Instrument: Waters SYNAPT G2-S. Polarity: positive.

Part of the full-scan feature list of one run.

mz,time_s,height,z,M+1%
283.977,86,7.5e2,-,-
331.078,86,6.9e2,-,-
315.104,86,6.6e2,-,-
231.082,86,6.0e2,-,-
557.068,86,5.9e2,-,-
284.148,86,5.2e2,-,-
178.098,86,4.9e2,-,-
228.101,86,4.8e2,-,-
439.098,86,4.4e2,-,-
180.065,86,4.4e2,-,-
473.081,86,3.9e2,-,-
323.110,86,3.9e2,-,-
246.023,87,1.7e3,-,-
208.096,87,1.6e3,-,-
425.156,87,1.3e3,-,-
180.088,87,1.1e3,-,-
248.127,87,8.5e2,-,-
280.094,87,8.3e2,-,-
301.126,87,7.7e2,-,-
413.121,87,7.5e2,-,-
239.104,87,6.3e2,-,-
301.212,87,6.2e2,-,-
157.098,87,6.2e2,-,-
313.134,87,5.9e2,-,-
246.052,87,4.8e2,-,-
370.959,87,4.7e2,-,-
200.092,87,4.6e2,-,-
271.047,87,4.4e2,-,-
304.058,87,4.4e2,-,-
467.062,87,4.1e2,-,-
317.101,87,4.0e2,-,-
216.123,87,3.9e2,-,-
195.113,87,3.9e2,-,-
410.184,87,3.8e2,-,-
134.027,87,3.8e2,-,-
146.082,87,3.8e2,-,-
257.113,88,1.3e3,-,-
112.075,88,1.2e3,-,-
519.112,88,1.1e3,1,35
200.107,88,1.1e3,-,-
172.133,88,8.4e2,-,-
279.093,88,8.2e2,-,-
417.118,88,7.9e2,-,-
284.112,88,7.4e2,-,-
280.097,88,6.9e2,-,-
226.144,88,6.8e2,-,-
246.111,88,6.4e2,-,-
308.086,88,6.2e2,-,-
397.146,88,6.0e2,-,-
285.076,88,5.8e2,-,-
267.138,88,5.7e2,-,-
174.092,88,5.6e2,-,-
180.138,88,5.5e2,-,-
211.144,88,5.4e2,-,-
211.110,88,5.3e2,-,-
413.155,88,5.2e2,-,-
262.024,88,5.2e2,-,-
282.108,88,4.7e2,-,-
293.134,88,4.6e2,-,-
439.169,88,4.5e2,-,-
178.086,88,4.5e2,-,-
371.075,88,4.3e2,-,-
152.034,88,4.2e2,-,-
412.143,88,4.0e2,-,-
147.044,88,4.0e2,-,-
216.137,88,3.9e2,-,-
261.123,88,3.9e2,-,-
122.024,89,1.3e3,-,-
284.331,89,1.2e3,-,-
515.537,89,1.2e3,-,-
159.008,89,1.1e3,-,-
287.146,89,1.0e3,-,-
133.076,89,1.0e3,-,-
210.076,89,8.4e2,-,-
119.035,89,8.1e2,-,-
148.076,89,7.8e2,-,-
212.165,89,7.7e2,-,-
203.063,89,7.5e2,-,-
182.081,89,6.3e2,-,-
224.113,89,5.9e2,-,-
537.164,89,5.7e2,-,-
181.134,89,5.6e2,-,-
175.123,89,5.4e2,-,-
445.113,89,5.1e2,-,-
835.234,89,5.0e2,-,-
198.111,89,4.9e2,-,-
156.065,89,4.9e2,-,-
240.087,89,4.8e2,-,-
149.060,89,4.8e2,-,-
162.091,89,4.7e2,-,-
269.081,89,4.6e2,-,-
125.021,89,4.1e2,-,-
249.105,89,3.8e2,-,-
204.123,90,9.1e2,-,-
166.086,90,9.0e2,-,-
148.112,90,8.6e2,-,-
251.103,90,8.4e2,-,-
163.075,90,8.0e2,-,-
197.103,90,7.5e2,-,-
244.118,90,6.0e2,-,-
139.087,90,5.4e2,-,-
226.180,90,5.1e2,-,-
193.098,90,5.1e2,-,-
229.154,90,5.0e2,-,-
253.156,90,4.8e2,-,-
423.198,90,4.8e2,-,-
110.060,90,4.7e2,-,-
122.047,90,4.4e2,-,-
111.092,90,3.8e2,-,-
271.093,90,3.8e2,-,-
151.123,91,1.4e3,-,-
316.212,91,1.2e3,-,-
550.627,91,9.7e2,1,52
137.059,91,7.4e2,-,-
173.092,91,7.0e2,-,-
178.123,91,7.0e2,-,-
195.150,91,6.3e2,-,-
355.070,91,5.3e2,-,-
208.133,91,4.6e2,-,-
423.134,91,4.0e2,-,-
283.075,91,3.8e2,-,-
175.087,92,1.1e3,1,21
158.118,92,8.5e2,-,-
143.082,92,6.9e2,-,-
305.302,92,6.8e2,-,-
246.048,92,6.8e2,-,-
165.102,92,6.4e2,-,-
310.077,92,5.5e2,-,-
179.118,92,5.0e2,-,-
106.029,92,4.7e2,-,-
127.087,92,4.7e2,-,-
136.112,92,4.2e2,-,-
186.149,92,4.1e2,-,-
283.105,92,4.0e2,-,-
133.043,93,1.4e3,-,-
163.123,93,1.4e3,-,-
190.087,93,1.2e3,-,-
192.139,93,8.9e2,-,-
213.105,93,7.8e2,-,-
687.200,93,7.7e2,-,-
200.164,93,7.5e2,-,-
208.170,93,6.9e2,-,-
156.102,93,6.1e2,-,-
120.081,93,4.0e2,-,-
176.071,93,3.8e2,-,-
759.224,94,1.7e3,-,-
486.502,94,1.6e3,1,40
459.475,94,1.0e3,-,-
388.393,94,6.3e2,-,-
138.055,94,6.0e2,-,-
189.128,94,4.5e2,-,-
200.129,94,4.1e2,-,-
283.980,94,4.1e2,-,-
207.149,95,6.7e2,-,-
127.123,95,5.4e2,-,-
188.128,95,4.7e2,-,-
230.249,95,3.9e2,-,-
241.272,95,3.9e2,-,-
832.239,96,1.4e3,-,-
170.118,96,7.9e2,-,-
445.110,96,5.4e2,-,-
138.091,96,3.8e2,-,-
152.107,97,1.4e3,-,-
362.369,97,1.1e3,-,-
230.139,97,1.1e3,-,-
248.149,97,9.4e2,-,-
613.181,97,5.1e2,-,-
124.024,99,1.5e3,-,-
132.102,99,1.4e3,-,-
334.338,99,1.4e3,-,-
200.107,99,7.2e2,-,-
344.153,99,7.0e2,-,-
207.116,99,6.2e2,-,-
146.118,100,9.9e2,-,-
147.092,101,1.8e3,-,-
191.120,101,4.7e2,-,-
437.164,101,4.5e2,-,-
489.103,101,4.5e2,-,-
140.053,102,1.5e3,-,-
261.097,102,4.3e2,-,-
167.119,102,3.8e2,-,-
210.087,103,6.8e2,-,-
163.123,104,1.3e3,-,-
289.047,104,5.7e2,-,-
126.022,104,4.8e2,-,-
272.098,104,3.8e2,-,-
169.134,105,1.8e3,-,-
152.021,105,7.7e2,-,-
245.128,105,4.6e2,-,-
137.107,106,1.1e3,-,-
184.133,106,9.2e2,-,-
126.092,106,5.7e2,-,-
152.063,106,4.1e2,-,-
148.087,106,4.0e2,-,-
190.107,106,3.8e2,-,-
229.064,107,6.1e2,-,-
186.059,107,5.3e2,-,-
178.050,107,4.9e2,-,-
409.122,107,4.1e2,-,-
425.101,107,3.9e2,-,-
218.078,108,5.8e2,-,-
197.058,108,3.7e2,-,-
211.143,109,6.4e2,-,-
835.239,109,5.9e2,-,-
255.977,109,4.7e2,-,-
212.034,110,7.5e2,-,-
178.134,110,5.8e2,-,-
687.195,110,5.6e2,-,-
136.048,111,1.4e3,-,-
180.150,111,1.0e3,-,-
154.061,111,4.7e2,-,-
152.022,112,8.2e2,-,-
245.095,112,4.0e2,-,-
210.185,113,7.6e2,-,-
273.076,113,6.2e2,-,-
119.060,113,6.0e2,-,-
489.100,113,5.3e2,-,-
522.349,113,3.9e2,-,-
159.092,115,1.1e3,-,-
193.134,115,1.1e3,-,-
188.074,115,1.1e3,-,-
218.012,115,7.4e2,-,-
151.075,115,7.0e2,-,-
164.106,115,6.8e2,-,-
121.076,115,5.9e2,-,-
297.121,115,4.6e2,-,-
143.089,115,4.1e2,-,-
520.337,116,1.0e3,-,-
115.063,116,8.2e2,-,-
392.188,116,6.1e2,-,-
271.103,116,5.2e2,-,-
293.029,116,4.1e2,-,-
206.046,117,1.2e3,-,-
181.133,117,8.3e2,-,-
419.050,118,6.9e2,-,-
315.093,118,6.1e2,-,-
428.150,118,5.4e2,1,47
196.057,119,1.7e3,-,-
496.338,119,1.1e3,-,-
141.102,119,8.3e2,-,-
331.071,119,8.2e2,-,-
479.070,120,1.5e3,1,25
124.076,120,6.3e2,-,-
128.107,121,9.8e2,-,-
397.070,122,1.1e3,1,25
495.044,122,1.1e3,-,-
115.086,122,8.5e2,-,-
240.003,122,6.6e2,-,-
403.075,122,5.9e2,-,-
381.092,123,1.1e3,-,-
148.076,123,5.4e2,-,-
262.056,124,6.4e2,-,-
210.087,124,6.1e2,-,-
175.150,124,4.5e2,-,-
387.140,124,4.4e2,-,-
551.631,124,4.2e2,-,-
336.069,125,1.8e3,-,-
154.072,125,1.4e3,-,-
187.122,125,1.1e3,-,-
126.077,125,6.4e2,-,-
371.167,125,6.4e2,-,-
100.112,125,5.8e2,-,-
264.038,125,4.7e2,-,-
126.055,125,4.2e2,-,-
278.044,125,4.0e2,-,-
301.125,125,4.0e2,-,-
350.085,125,3.9e2,-,-
240.122,125,3.8e2,-,-
138.091,126,1.3e3,-,-
255.074,126,1.2e3,-,-
252.159,126,9.9e2,-,-
280.090,126,9.0e2,-,-
313.070,126,8.4e2,-,-
296.062,126,8.1e2,-,-
448.118,126,7.9e2,-,-
320.096,126,7.8e2,-,-
464.097,126,7.7e2,-,-
256.117,126,7.2e2,-,-
122.060,126,6.6e2,-,-
218.066,126,6.3e2,-,-
262.066,126,6.0e2,-,-
361.125,126,5.2e2,-,-
244.154,126,4.8e2,-,-
147.055,126,4.3e2,-,-
249.068,126,4.3e2,-,-
239.106,126,3.9e2,-,-
191.053,127,1.2e3,-,-
190.062,127,1.1e3,-,-
316.211,127,1.1e3,1,24
301.212,127,1.0e3,-,-
259.106,127,7.2e2,-,-
399.126,127,7.2e2,-,-
182.081,127,7.1e2,-,-
261.097,127,6.7e2,-,-
212.091,127,6.4e2,-,-
384.113,127,6.2e2,-,-
266.138,127,5.9e2,-,-
515.207,127,5.7e2,-,-
229.118,127,5.4e2,-,-
242.113,127,4.6e2,-,-
482.360,127,4.4e2,-,-
133.101,127,4.4e2,-,-
226.180,127,4.2e2,-,-
339.123,127,4.0e2,-,-
271.045,127,3.9e2,-,-
300.216,128,1.6e3,-,-
227.139,128,1.5e3,-,-
238.105,128,1.3e3,-,-
270.094,128,1.2e3,-,-
289.121,128,8.3e2,-,-
248.063,128,7.1e2,-,-
335.100,128,7.0e2,-,-
194.117,128,6.5e2,-,-
463.096,128,6.5e2,-,-
208.169,128,6.3e2,-,-
216.101,128,6.0e2,-,-
264.120,128,5.8e2,-,-
209.102,128,5.8e2,-,-
326.036,128,5.5e2,-,-
425.156,128,5.4e2,-,-
203.109,128,5.3e2,-,-
202.047,128,5.2e2,-,-
260.078,128,5.2e2,-,-
162.091,128,5.0e2,-,-
415.100,128,4.8e2,-,-
464.095,128,4.6e2,-,-
165.054,128,4.3e2,-,-
202.097,128,4.0e2,-,-
423.140,128,3.8e2,-,-
188.127,128,3.8e2,-,-
140.054,128,3.7e2,-,-
185.070,129,1.5e3,-,-
134.060,129,1.3e3,-,-
149.059,129,1.1e3,-,-
167.056,129,1.0e3,-,-
291.083,129,9.4e2,-,-
309.109,129,7.4e2,-,-
194.081,129,6.1e2,-,-
293.074,129,5.9e2,-,-
121.040,129,5.7e2,-,-
365.101,129,5.5e2,-,-
252.121,129,5.5e2,-,-
164.071,129,5.4e2,-,-
158.060,129,5.3e2,-,-
181.072,129,4.8e2,-,-
229.097,129,4.7e2,-,-
228.123,129,4.6e2,-,-
135.030,129,4.6e2,-,-
106.065,129,4.4e2,-,-
285.048,129,3.8e2,-,-
180.101,131,1.8e3,1,18
162.055,131,1.5e3,1,15
313.031,131,1.3e3,-,-
215.103,131,1.2e3,-,-
419.132,131,1.2e3,1,28
450.110,131,6.3e2,-,-
105.070,131,6.2e2,-,-
374.252,131,5.9e2,-,-
246.022,131,5.7e2,-,-
242.101,131,5.3e2,-,-
214.107,131,5.2e2,-,-
329.084,131,4.4e2,-,-
223.143,131,4.3e2,-,-
267.133,131,4.3e2,-,-
181.096,131,4.2e2,-,-
310.146,131,4.1e2,-,-
231.136,131,4.0e2,-,-
146.060,131,4.0e2,-,-
217.097,131,3.9e2,-,-
326.195,131,3.9e2,-,-
295.152,131,3.8e2,-,-
309.048,131,3.7e2,-,-
308.104,132,1.2e3,-,-
202.107,132,1.2e3,-,-
208.071,132,1.1e3,-,-
122.024,132,1.1e3,-,-
319.126,132,1.0e3,-,-
120.044,132,9.7e2,-,-
487.061,132,9.0e2,-,-
100.076,132,6.8e2,-,-
250.143,132,6.6e2,-,-
131.068,132,6.5e2,-,-
174.091,132,6.4e2,-,-
372.237,132,6.1e2,-,-
187.108,132,5.6e2,-,-
149.096,132,5.5e2,-,-
142.098,132,5.3e2,-,-
230.080,132,5.0e2,-,-
163.043,132,4.7e2,-,-
161.107,132,4.6e2,-,-
281.148,132,4.6e2,-,-
287.147,132,4.6e2,-,-
228.104,132,4.6e2,-,-
146.081,132,4.0e2,-,-
248.127,132,3.8e2,-,-
360.077,133,1.3e3,-,-
133.064,133,1.0e3,-,-
208.096,133,8.6e2,-,-
536.163,133,8.5e2,-,-
267.101,133,7.5e2,-,-
